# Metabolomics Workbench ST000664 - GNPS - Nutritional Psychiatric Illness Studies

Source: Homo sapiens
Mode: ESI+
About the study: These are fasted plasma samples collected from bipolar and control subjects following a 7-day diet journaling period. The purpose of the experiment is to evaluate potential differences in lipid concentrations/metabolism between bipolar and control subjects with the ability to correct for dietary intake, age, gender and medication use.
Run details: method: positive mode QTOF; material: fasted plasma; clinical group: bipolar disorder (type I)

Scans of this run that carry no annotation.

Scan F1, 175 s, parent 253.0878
59.063: 37
88.937: 2
114.952: 3
116.968: 62
134.978: 7
152.988: 2
195.036: 100
253.090: 10

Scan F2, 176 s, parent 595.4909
279.231: 17
319.190: 11
391.357: 16
405.370: 29
542.460: 17
559.459: 29
560.469: 100
577.481: 80
578.482: 41
595.491: 85

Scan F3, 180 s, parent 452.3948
89.060: 16
133.086: 16
151.100: 10
177.110: 14
239.149: 100
417.370: 9
435.285: 8
435.362: 29
435.382: 14
452.389: 96

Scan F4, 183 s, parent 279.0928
98.976: 28
149.023: 34
158.996: 20
159.032: 8
173.050: 4
201.046: 40
205.088: 3
219.017: 4
219.055: 6
279.091: 100

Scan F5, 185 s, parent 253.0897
59.063: 27
88.939: 2
114.954: 4
116.968: 70
134.978: 6
152.991: 2
195.036: 100
253.090: 10

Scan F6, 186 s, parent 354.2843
81.070: 11
87.043: 3
103.077: 97
163.136: 15
175.132: 27
232.981: 18
233.988: 63
294.007: 15
319.297: 5
354.282: 100

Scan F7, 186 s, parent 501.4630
59.063: 100
217.018: 31
393.030: 56

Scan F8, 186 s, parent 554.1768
207.029: 8
223.062: 30
267.000: 23
281.049: 23
355.069: 71
371.100: 100
445.111: 5
519.129: 5
537.145: 6
554.176: 24

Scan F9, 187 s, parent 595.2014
59.063: 38
279.229: 28
541.456: 25
542.459: 28
560.463: 100
560.487: 62
577.488: 28
578.478: 63
578.505: 30
595.203: 100

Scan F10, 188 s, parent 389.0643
116.968: 25
134.979: 5
152.993: 2
195.036: 100
329.009: 2
371.054: 23
389.062: 7

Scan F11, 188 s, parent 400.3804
59.062: 3
100.109: 4
199.068: 2
271.164: 2
311.295: 100
365.354: 4
383.165: 4
383.295: 6
400.378: 94

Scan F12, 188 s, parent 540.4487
133.085: 9
195.036: 8
225.180: 8
327.202: 34
459.419: 10
487.423: 11
505.417: 19
505.444: 7
523.447: 18
540.445: 100

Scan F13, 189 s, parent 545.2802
144.943: 3
165.030: 3
183.042: 17
229.002: 39
321.241: 3
361.098: 3
379.107: 10
435.168: 100
545.281: 25

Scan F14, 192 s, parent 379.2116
71.088: 31
149.025: 78
196.944: 18
214.953: 100
217.018: 51
249.077: 27
256.957: 54
258.958: 42
260.949: 17
379.210: 33

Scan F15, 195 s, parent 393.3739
59.062: 6
149.024: 69
217.016: 28
293.184: 8
306.926: 7
351.323: 6
352.310: 62
375.362: 29
376.261: 100
393.372: 13

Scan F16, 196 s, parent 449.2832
59.063: 9
104.992: 9
117.011: 7
243.015: 11
315.227: 7
361.099: 5
367.282: 100
389.267: 29
431.350: 5
449.283: 37

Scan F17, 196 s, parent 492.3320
163.016: 6
181.025: 5
251.046: 24
307.109: 30
320.331: 10
363.170: 67
399.055: 4
419.232: 33
433.265: 9
475.298: 100

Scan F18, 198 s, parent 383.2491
323.224: 100
324.220: 2
341.237: 18
383.252: 18

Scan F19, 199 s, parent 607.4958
219.179: 4
323.225: 88
341.237: 18
367.280: 2
547.249: 2
547.290: 2
607.493: 100

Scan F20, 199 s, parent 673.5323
329.241: 100
367.280: 16
389.260: 5
613.497: 4
673.530: 57

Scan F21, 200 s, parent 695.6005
59.062: 3
217.019: 9
350.304: 5
351.307: 100
355.214: 3
373.234: 2
411.048: 16
580.537: 19
635.455: 32
695.592: 24

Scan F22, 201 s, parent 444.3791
59.063: 79
309.213: 2
310.213: 5
323.224: 6
324.229: 16
342.241: 3
384.250: 4
444.376: 100

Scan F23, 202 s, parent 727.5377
309.213: 11
323.226: 26
327.225: 3
341.237: 5
383.245: 9
443.268: 20
443.353: 3
607.495: 26
667.513: 100
727.533: 11

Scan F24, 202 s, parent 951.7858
323.221: 4
607.493: 22
667.513: 100
891.752: 5
951.796: 9

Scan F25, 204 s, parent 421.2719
59.064: 10
112.999: 26
149.025: 11
169.025: 100
172.945: 7
257.003: 28
313.999: 10
321.158: 6
338.974: 23
421.272: 65

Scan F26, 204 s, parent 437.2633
59.063: 100
100.117: 3
195.038: 4
256.956: 17
256.972: 21
304.891: 9
377.134: 10
437.263: 76

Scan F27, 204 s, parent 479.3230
59.063: 54
141.070: 11
176.068: 16
195.035: 25
323.233: 24
415.375: 27
425.374: 15
443.364: 34
461.375: 100
479.323: 92

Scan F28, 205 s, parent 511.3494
59.062: 39
128.950: 7
159.105: 3
184.067: 17
195.034: 27
390.971: 54
511.352: 100

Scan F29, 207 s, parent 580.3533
100.112: 8
116.967: 9
184.072: 9
195.036: 100
399.325: 4
544.467: 6
544.488: 4
562.487: 24
563.487: 6
580.359: 49

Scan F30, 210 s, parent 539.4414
59.063: 35
195.034: 4
195.044: 2
374.988: 2
479.224: 3
481.404: 3
483.264: 3
522.420: 2
537.706: 2
539.438: 100

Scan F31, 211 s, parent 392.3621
59.063: 87
113.058: 7
149.023: 100
150.027: 51
167.031: 13
168.040: 10
279.157: 7
333.268: 7
375.350: 7
392.364: 52

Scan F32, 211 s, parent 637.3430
59.064: 2
165.032: 2
297.124: 3
353.189: 7
355.218: 1
525.172: 1
525.209: 3
581.274: 13
628.951: 2
637.339: 100

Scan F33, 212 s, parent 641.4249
195.035: 5
219.174: 100
361.231: 18
371.051: 8
458.397: 4
581.359: 3
582.380: 4
583.420: 6
623.395: 3
624.406: 6

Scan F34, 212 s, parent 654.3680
353.187: 6
581.269: 15
637.336: 100
654.362: 15

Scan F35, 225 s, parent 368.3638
59.062: 100
149.022: 4
307.972: 2
310.038: 2
333.278: 2
351.230: 2
368.361: 24

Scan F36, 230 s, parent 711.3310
59.062: 8
59.070: 2
100.115: 1
219.176: 1
517.343: 7
626.426: 5
639.442: 4
667.192: 4
711.332: 100

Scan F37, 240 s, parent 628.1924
223.063: 23
266.998: 19
281.050: 18
297.080: 8
341.017: 17
355.068: 90
371.099: 100
429.089: 15
445.118: 27
628.191: 53

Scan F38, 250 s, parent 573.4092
59.063: 18
182.182: 1
195.035: 8
229.093: 1
237.085: 2
295.215: 2
379.299: 2
556.462: 2
573.402: 100

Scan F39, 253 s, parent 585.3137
116.967: 8
134.980: 3
195.036: 100
465.353: 4
585.308: 23

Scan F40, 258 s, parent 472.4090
59.062: 57
351.262: 6
352.262: 56
409.404: 9
413.259: 29
413.271: 22
437.393: 8
455.301: 6
455.360: 10
472.408: 100

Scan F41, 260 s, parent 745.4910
163.111: 5
203.142: 2
219.173: 100
672.393: 3
728.459: 13
745.485: 90

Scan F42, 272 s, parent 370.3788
59.063: 100
232.982: 4
312.327: 5
325.328: 10
335.232: 3
353.205: 6
353.245: 3
353.297: 5
353.337: 6
370.381: 45

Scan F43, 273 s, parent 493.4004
59.063: 50
195.036: 5
239.000: 6
251.042: 6
363.173: 7
364.175: 14
420.237: 12
433.024: 7
476.303: 24
493.400: 100

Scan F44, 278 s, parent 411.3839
109.103: 37
127.115: 4
149.024: 5
150.028: 4
217.018: 100
267.270: 5
321.315: 8
338.341: 55
393.372: 6
411.383: 53

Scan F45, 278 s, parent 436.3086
98.978: 2
149.025: 1
153.056: 2
275.174: 1
374.276: 9
376.289: 67
394.297: 11
419.165: 2
419.312: 2
436.308: 100

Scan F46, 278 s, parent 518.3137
100.111: 4
180.977: 22
181.050: 4
360.327: 100
458.296: 4
474.243: 7
483.353: 4
518.316: 70

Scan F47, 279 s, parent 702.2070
223.060: 12
267.003: 15
281.053: 16
297.081: 12
341.015: 24
355.070: 64
371.100: 65
429.088: 38
445.121: 47
702.214: 100

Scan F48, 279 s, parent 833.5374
217.159: 12
219.174: 79
306.110: 6
468.212: 11
524.274: 38
630.317: 6
631.323: 12
686.379: 8
742.441: 9
833.541: 100

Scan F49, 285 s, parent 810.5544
184.074: 13
321.316: 4
338.343: 100
361.098: 2
394.408: 6
417.158: 23
473.314: 8
616.171: 10
625.518: 3
754.493: 3

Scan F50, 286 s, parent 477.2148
213.166: 3
215.144: 9
223.052: 16
271.204: 16
279.115: 24
305.034: 12
335.178: 48
361.098: 37
417.158: 100
477.212: 3

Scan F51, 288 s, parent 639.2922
279.115: 8
335.177: 9
336.181: 11
453.123: 10
454.126: 13
509.185: 21
510.187: 34
565.247: 11
566.249: 41
622.311: 100

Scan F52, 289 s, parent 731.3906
111.092: 84
184.075: 16
414.290: 4
643.304: 7
671.525: 2
673.537: 4
713.478: 3
713.501: 2
714.565: 6
731.394: 100

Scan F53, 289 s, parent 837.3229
217.018: 23
622.309: 2
643.290: 95
719.280: 6
777.244: 3
802.483: 3
819.526: 3
837.316: 100

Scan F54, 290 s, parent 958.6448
335.177: 2
509.184: 10
565.247: 10
621.309: 100
958.642: 42

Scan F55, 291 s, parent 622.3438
223.052: 18
279.115: 15
280.118: 12
336.180: 17
453.122: 17
454.126: 27
509.185: 35
510.188: 100
565.247: 12
566.250: 74

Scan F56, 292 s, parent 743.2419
59.063: 11
104.072: 1
105.075: 1
122.081: 12
123.089: 6
184.078: 2
621.402: 2
683.498: 2
707.352: 2
743.237: 100

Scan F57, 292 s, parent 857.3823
116.968: 3
195.036: 21
237.082: 100
857.384: 39

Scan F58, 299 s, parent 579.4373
203.106: 7
427.356: 27
428.364: 37
445.369: 27
487.377: 100
503.372: 9
544.479: 8
546.440: 30
562.486: 19
579.438: 49

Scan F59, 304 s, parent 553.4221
59.063: 37
119.086: 1
123.093: 1
419.360: 1
431.232: 1
471.309: 3
493.338: 5
500.473: 2
517.453: 5
553.418: 100

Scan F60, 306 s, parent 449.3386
59.063: 99
164.109: 4
191.099: 4
195.030: 6
414.392: 8
416.371: 13
428.388: 46
429.389: 16
431.398: 69
449.333: 100

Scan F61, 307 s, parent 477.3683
59.063: 100
215.143: 9
271.205: 9
305.030: 9
335.170: 11
417.135: 9
417.153: 19
417.315: 7
449.363: 8
460.277: 13

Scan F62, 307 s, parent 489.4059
59.063: 16
165.090: 2
181.049: 3
195.034: 6
237.084: 13
254.995: 2
295.139: 5
429.363: 7
431.353: 18
489.406: 100

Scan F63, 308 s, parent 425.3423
59.061: 3
365.193: 2
366.363: 1
407.248: 5
425.337: 100

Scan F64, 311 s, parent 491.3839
59.062: 64
195.037: 3
491.381: 100

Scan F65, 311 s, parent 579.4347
137.063: 49
427.354: 69
428.366: 72
487.366: 60
487.389: 46
503.361: 85
503.382: 77
546.445: 51
562.468: 38
579.427: 100

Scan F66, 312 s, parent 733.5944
184.073: 32
675.543: 100
733.596: 13

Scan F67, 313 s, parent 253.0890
59.063: 39
88.937: 2
114.952: 3
116.968: 67
134.978: 7
152.990: 3
195.037: 100
253.091: 9

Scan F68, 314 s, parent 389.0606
116.968: 27
134.979: 4
195.036: 100
371.056: 20
389.065: 6

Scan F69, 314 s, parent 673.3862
59.064: 77
133.097: 7
184.071: 100
184.087: 42
195.037: 69
309.197: 22
367.289: 47

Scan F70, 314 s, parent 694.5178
280.261: 2
448.780: 2
474.470: 9
492.477: 8
579.536: 48
621.311: 2
628.382: 2
654.416: 5
664.984: 8
694.519: 100

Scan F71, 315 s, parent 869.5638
184.073: 18
675.542: 100
869.571: 21

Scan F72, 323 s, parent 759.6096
184.073: 29
701.559: 100
759.603: 19

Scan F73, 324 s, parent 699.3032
184.074: 30
195.030: 4
195.040: 12
514.464: 26
516.466: 32
640.458: 100
664.478: 15
675.561: 29
697.546: 15

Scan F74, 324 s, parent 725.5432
146.981: 1
184.074: 3
540.474: 2
541.480: 4
542.482: 13
665.466: 3
666.472: 23
723.208: 1
725.547: 100

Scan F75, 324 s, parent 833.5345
179.106: 18
217.160: 8
219.175: 44
235.171: 16
346.176: 6
524.271: 5
564.345: 19
648.365: 5
799.509: 11
833.546: 100

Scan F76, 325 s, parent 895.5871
184.073: 18
701.559: 100
723.536: 3
895.585: 20

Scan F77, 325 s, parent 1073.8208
540.453: 3
625.504: 3
625.527: 2
664.469: 17
723.543: 100
724.532: 8
724.563: 4
1053.338: 3
1070.356: 4
1073.817: 40

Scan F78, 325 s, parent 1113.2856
540.478: 13
664.466: 24
665.477: 9
723.542: 100
723.595: 7
724.538: 21
802.500: 5
1052.754: 7
1082.301: 18
1113.274: 27

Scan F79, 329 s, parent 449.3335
59.062: 43
151.071: 4
167.069: 5
168.075: 5
191.107: 6
221.116: 4
416.363: 41
419.238: 25
431.347: 5
432.353: 100

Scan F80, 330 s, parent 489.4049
59.063: 42
167.070: 1
431.351: 10
489.404: 100

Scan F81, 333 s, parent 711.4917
146.982: 2
528.475: 64
652.466: 100

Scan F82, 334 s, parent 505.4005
59.062: 88
167.072: 6
179.072: 2
209.089: 3
401.006: 3
445.365: 7
487.369: 4
505.400: 100

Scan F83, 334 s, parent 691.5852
125.001: 2
184.074: 100
185.077: 34
186.078: 16
673.553: 4

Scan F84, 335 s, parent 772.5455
184.075: 13
529.479: 1
653.453: 2
653.467: 1
653.491: 1
711.545: 2
712.461: 1
712.542: 11
772.545: 100

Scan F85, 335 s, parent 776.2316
184.073: 13
281.051: 17
341.018: 15
355.070: 38
371.100: 42
429.088: 19
445.121: 20
503.105: 14
741.201: 8
776.232: 100

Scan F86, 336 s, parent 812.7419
184.073: 16
429.371: 6
627.524: 6
753.467: 3
754.537: 100
794.575: 4

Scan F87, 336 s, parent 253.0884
59.063: 39
88.937: 3
114.953: 4
116.968: 78
134.979: 6
152.989: 3
195.037: 100
253.091: 9

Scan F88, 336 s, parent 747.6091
184.073: 40
689.557: 100
747.601: 39

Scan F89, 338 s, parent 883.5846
184.073: 21
671.544: 2
689.558: 100
823.549: 2
883.584: 13

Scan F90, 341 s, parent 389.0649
116.968: 28
134.978: 4
195.036: 100
371.056: 21
389.063: 6

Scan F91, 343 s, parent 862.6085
184.073: 11
219.174: 6
520.512: 3
777.518: 2
804.553: 100
845.548: 2
862.603: 29

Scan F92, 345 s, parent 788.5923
184.073: 15
730.535: 100
788.594: 30

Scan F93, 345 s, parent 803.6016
203.143: 2
219.174: 100
220.177: 79
221.180: 20
730.465: 4
744.462: 2
786.530: 31

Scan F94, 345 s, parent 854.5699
184.073: 14
577.517: 36
837.548: 4
854.568: 100

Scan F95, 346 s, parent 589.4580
59.063: 21
395.082: 7
447.398: 12
529.319: 2
533.340: 2
533.353: 10
533.376: 5
554.427: 5
572.426: 15
589.461: 100

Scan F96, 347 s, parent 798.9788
184.074: 93
184.095: 9
217.017: 87
411.045: 100
411.071: 9
587.039: 5
587.060: 8
605.066: 36
780.621: 37

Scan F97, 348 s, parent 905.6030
122.082: 28
219.171: 5
253.085: 2
627.526: 4
628.531: 47
711.491: 26
711.558: 4
802.531: 2
888.558: 9
905.599: 100

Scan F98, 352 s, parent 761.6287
184.073: 32
703.572: 100
761.623: 13

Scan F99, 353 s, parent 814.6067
184.073: 13
756.551: 100
814.604: 17

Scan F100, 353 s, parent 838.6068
184.073: 12
780.551: 100
838.604: 15

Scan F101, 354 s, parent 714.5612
184.073: 34
502.497: 3
520.514: 3
542.492: 20
573.482: 5
666.484: 36
685.023: 2
703.573: 100
704.586: 6
714.555: 12

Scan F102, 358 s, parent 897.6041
184.073: 19
703.573: 100
897.600: 18

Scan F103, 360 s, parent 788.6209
184.074: 23
361.274: 1
603.535: 13
647.503: 7
730.536: 10
770.614: 1
786.083: 1
788.624: 100

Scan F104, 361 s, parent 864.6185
184.074: 11
806.569: 100
864.623: 16

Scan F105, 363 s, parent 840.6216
184.074: 11
782.570: 100
840.622: 17

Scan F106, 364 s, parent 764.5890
184.073: 25
337.275: 4
623.500: 53
706.537: 100

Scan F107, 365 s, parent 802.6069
184.074: 14
219.174: 4
619.470: 6
743.460: 7
744.553: 100

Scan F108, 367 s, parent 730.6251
86.098: 3
125.000: 5
184.073: 100
185.076: 32
712.580: 8
728.246: 4

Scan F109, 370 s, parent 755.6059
146.982: 3
184.074: 46
550.491: 6
571.470: 3
572.474: 17
695.465: 2
696.463: 24
737.596: 2
753.171: 1
755.601: 100

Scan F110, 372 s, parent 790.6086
184.074: 15
369.349: 5
732.551: 100

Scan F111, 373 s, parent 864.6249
184.074: 11
806.563: 100
864.618: 11

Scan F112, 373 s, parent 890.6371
184.075: 11
613.551: 6
806.565: 4
832.582: 100
890.631: 22

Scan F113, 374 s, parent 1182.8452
184.074: 29
717.588: 100
718.596: 73
719.587: 21
751.571: 22
754.529: 23
806.569: 68
807.568: 40
828.552: 41
1182.834: 98

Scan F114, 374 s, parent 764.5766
184.073: 10
579.533: 100
623.501: 7

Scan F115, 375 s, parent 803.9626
184.073: 67
185.077: 6
621.483: 9
745.477: 10
782.567: 96
783.570: 100
784.574: 31

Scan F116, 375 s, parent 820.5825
162.957: 2
184.072: 22
637.467: 4
761.452: 25
761.480: 3
761.522: 3
762.592: 2
808.556: 2
808.596: 3
820.573: 100

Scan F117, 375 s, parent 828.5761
146.980: 3
184.074: 15
185.076: 4
623.504: 14
645.480: 96
769.472: 100
770.566: 47
783.561: 3
806.569: 8
807.577: 4

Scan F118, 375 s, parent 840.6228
184.073: 13
782.565: 100
840.618: 13
